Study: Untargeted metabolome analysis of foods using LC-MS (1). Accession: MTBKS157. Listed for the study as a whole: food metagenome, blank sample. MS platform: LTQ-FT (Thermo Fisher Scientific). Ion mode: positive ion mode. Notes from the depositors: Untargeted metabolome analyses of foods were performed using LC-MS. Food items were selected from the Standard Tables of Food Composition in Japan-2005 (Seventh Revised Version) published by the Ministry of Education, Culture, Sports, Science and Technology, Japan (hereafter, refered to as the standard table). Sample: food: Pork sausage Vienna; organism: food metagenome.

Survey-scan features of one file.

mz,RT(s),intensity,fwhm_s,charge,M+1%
1027.297,752,2.3e4,13,-,-
881.217,752,1.6e4,15,1,47
377.048,754,6.0e4,16,-,-
865.243,754,5.5e4,20,1,39
725.172,754,4.7e4,13,1,24
677.177,754,4.4e4,15,1,33
1031.328,754,3.4e4,30,-,-
719.165,754,2.5e4,18,-,-
887.225,754,2.1e4,13,-,-
737.114,754,1.9e4,15,-,-
843.262,754,1.7e4,16,-,-
485.064,754,1.6e4,30,-,-
399.124,756,3.8e4,13,-,-
721.141,756,2.8e4,11,1,34
356.119,756,2.3e4,14,-,-
741.146,756,2.2e4,18,-,-
565.208,758,4.0e4,13,-,-
543.132,758,3.7e4,21,-,-
403.156,758,2.6e4,14,-,-
383.056,758,2.2e4,13,-,-
823.150,758,1.5e4,13,-,-
702.150,760,3.3e4,10,1,28
728.164,760,2.2e4,8,-,-
269.124,760,1.9e4,14,-,-
690.214,760,1.8e4,25,-,-
765.206,760,1.8e4,35,-,-
724.132,760,1.8e4,9,1,38
585.117,760,1.6e4,18,-,-
706.180,761,2.4e4,9,-,-
277.103,761,2.2e4,5,-,-
709.121,763,7.6e4,8,1,32
735.135,763,3.4e4,7,-,-
734.092,763,2.6e4,5,-,-
731.103,763,2.4e4,7,-,-
741.059,765,5.0e4,14,1,25
387.010,765,4.6e4,6,-,-
729.127,765,2.9e4,20,-,-
891.181,765,1.6e4,25,-,-
589.158,765,1.6e4,19,-,-
875.206,766,7.0e4,25,1,31
1089.115,766,6.6e4,17,-,-
1061.202,766,6.6e4,20,-,-
625.151,766,4.0e4,10,-,-
594.192,766,3.8e4,8,-,-
1060.163,766,3.6e4,10,-,-
1057.170,766,3.4e4,6,-,-
1165.109,766,3.1e4,14,1,41
757.038,766,3.0e4,7,-,-
1105.089,766,3.0e4,8,-,-
696.118,766,2.8e4,12,-,-
573.144,766,1.9e4,7,-,-
635.102,766,1.9e4,17,-,-
839.044,766,1.9e4,17,-,-
973.201,766,1.9e4,7,-,-
495.021,766,1.5e4,14,-,-
496.108,768,6.5e4,21,1,21
741.066,768,5.3e4,21,1,24
447.031,768,5.3e4,18,-,-
1016.281,768,5.2e4,20,1,31
350.051,768,3.6e4,8,-,-
1094.140,768,3.4e4,12,-,-
575.161,768,3.2e4,25,-,-
1039.220,768,3.0e4,15,-,-
277.103,768,2.8e4,10,-,-
1241.157,768,2.2e4,9,2,87
853.189,768,1.8e4,20,-,-
288.069,768,1.7e4,14,-,-
893.108,770,6.5e4,12,-,-
882.618,770,5.8e4,10,-,-
1083.107,770,5.4e4,12,1,47
1201.273,770,5.1e4,14,1,62
387.010,770,4.5e4,15,-,-
931.106,770,4.2e4,9,-,-
719.058,770,3.6e4,17,-,-
893.611,770,3.2e4,10,-,-
1099.070,770,3.2e4,15,1,41
1064.131,770,2.9e4,9,-,-
901.095,770,2.8e4,5,-,-
719.035,770,2.7e4,12,-,-
1067.635,770,2.7e4,12,-,-
923.210,770,2.6e4,15,-,-
474.069,770,2.3e4,18,-,-
1075.121,770,2.1e4,7,-,-
1105.130,770,2.1e4,12,-,-
550.038,770,2.0e4,10,-,-
691.125,770,1.8e4,14,-,-
1363.326,770,1.8e4,15,-,-
480.124,770,1.5e4,17,-,-
697.061,771,7.5e4,14,1,53
720.079,771,6.2e4,14,-,-
724.062,771,6.0e4,10,1,25
349.043,771,5.2e4,14,-,-
890.104,771,3.7e4,9,-,-
1230.167,771,3.0e4,9,2,115
1393.098,771,2.8e4,9,1,45
920.115,771,2.7e4,7,-,-
1447.118,771,2.6e4,12,1,58
931.607,771,2.3e4,10,-,-
573.108,771,2.3e4,10,-,-
603.154,771,2.2e4,24,-,-
1143.125,771,2.0e4,9,-,-
1064.633,771,1.7e4,7,-,-
904.101,771,1.7e4,9,-,-
520.964,771,1.6e4,20,2,89
709.074,771,1.5e4,14,-,-
539.590,771,1.5e4,20,-,-
810.162,771,1.5e4,12,-,-
751.022,773,8.2e4,15,1,25
691.148,773,3.1e4,17,1,33
1062.205,773,2.2e4,18,-,-
1003.177,773,2.0e4,8,-,-
512.085,773,1.8e4,14,-,-
747.861,773,1.6e4,27,-,-
613.789,775,3.1e4,8,-,-
690.512,775,2.7e4,17,-,-
263.016,775,2.6e4,18,-,-
855.230,775,2.3e4,15,-,-
424.936,775,2.0e4,11,-,-
1380.959,775,1.7e4,13,-,-
483.720,775,1.7e4,38,-,-
247.042,777,6.2e4,29,-,-
662.132,777,3.6e4,17,-,-
595.090,777,3.2e4,18,-,-
314.084,777,2.9e4,10,-,-
1223.252,777,2.6e4,18,-,-
247.041,777,2.4e4,25,-,-
613.781,777,2.2e4,29,-,-
757.040,777,2.2e4,13,-,-
471.096,777,1.6e4,25,-,-
1309.255,777,1.6e4,8,-,-
983.190,778,3.6e4,10,-,-
1037.260,778,2.8e4,27,-,-
478.141,778,2.3e4,12,-,-
275.171,778,2.0e4,6,-,-
292.103,778,2.0e4,10,-,-
567.180,778,1.9e4,13,-,-
1010.180,778,1.8e4,8,-,-
521.139,778,1.6e4,6,-,-
609.017,778,1.5e4,17,-,-
745.089,780,2.6e4,27,-,-
581.160,780,2.4e4,10,-,-
635.141,781,3.8e4,13,1,19
559.167,781,1.9e4,8,-,-
707.222,781,1.8e4,26,-,-
656.201,781,1.6e4,13,-,-
522.203,785,1.8e4,14,-,-
705.184,785,1.6e4,41,-,-
765.206,785,1.6e4,14,-,-
246.108,785,1.5e4,9,-,-
667.229,786,4.3e4,29,1,34
543.132,786,2.9e4,30,-,-
371.156,786,2.3e4,9,-,-
649.218,786,2.2e4,26,-,-
829.280,786,1.6e4,12,-,-
1031.328,788,2.3e4,23,-,-
466.133,792,5.7e4,11,-,-
365.101,792,1.4e4,7,-,-
385.129,796,5.2e4,9,-,-
946.360,796,2.7e4,11,-,-
917.299,796,2.5e4,11,1,63
186.086,797,3.0e4,12,-,-
317.156,797,2.2e4,7,-,-
516.154,797,1.9e4,11,-,-
371.167,797,1.8e4,7,-,-
348.070,797,1.6e4,7,-,-
636.085,799,4.0e4,5,-,-
675.107,799,2.5e4,9,-,-
204.121,801,7.4e4,8,-,-
395.156,801,6.5e4,6,-,-
755.246,802,7.7e4,7,-,-
515.209,804,8.0e4,4,-,-
273.082,804,7.8e4,4,-,-
751.770,804,7.5e4,10,-,-
394.128,804,7.5e4,7,-,-
518.960,804,6.4e4,10,-,-
1118.859,804,5.2e4,12,-,-
205.125,804,5.1e4,9,-,-
611.948,804,4.3e4,10,-,-
609.527,804,4.3e4,15,-,-
559.011,804,3.6e4,10,-,-
589.160,804,3.4e4,14,-,-
482.855,804,3.1e4,10,-,-
449.940,804,3.0e4,12,-,-
424.941,804,2.1e4,8,-,-
481.132,805,8.9e4,10,-,-
1291.407,805,8.9e4,7,-,-
481.776,805,8.4e4,10,-,-
450.504,805,8.3e4,9,-,-
483.071,805,8.2e4,10,-,-
671.959,805,8.1e4,10,-,-
520.463,805,8.0e4,10,2,53
518.835,805,7.9e4,10,2,49
262.127,805,7.5e4,9,-,-
482.099,805,7.3e4,10,-,-
613.689,805,7.1e4,7,-,-
517.342,805,7.0e4,10,-,-
750.985,805,6.8e4,10,-,-
520.337,805,6.7e4,10,-,-
662.208,805,6.6e4,6,-,-
248.149,805,6.6e4,9,-,-
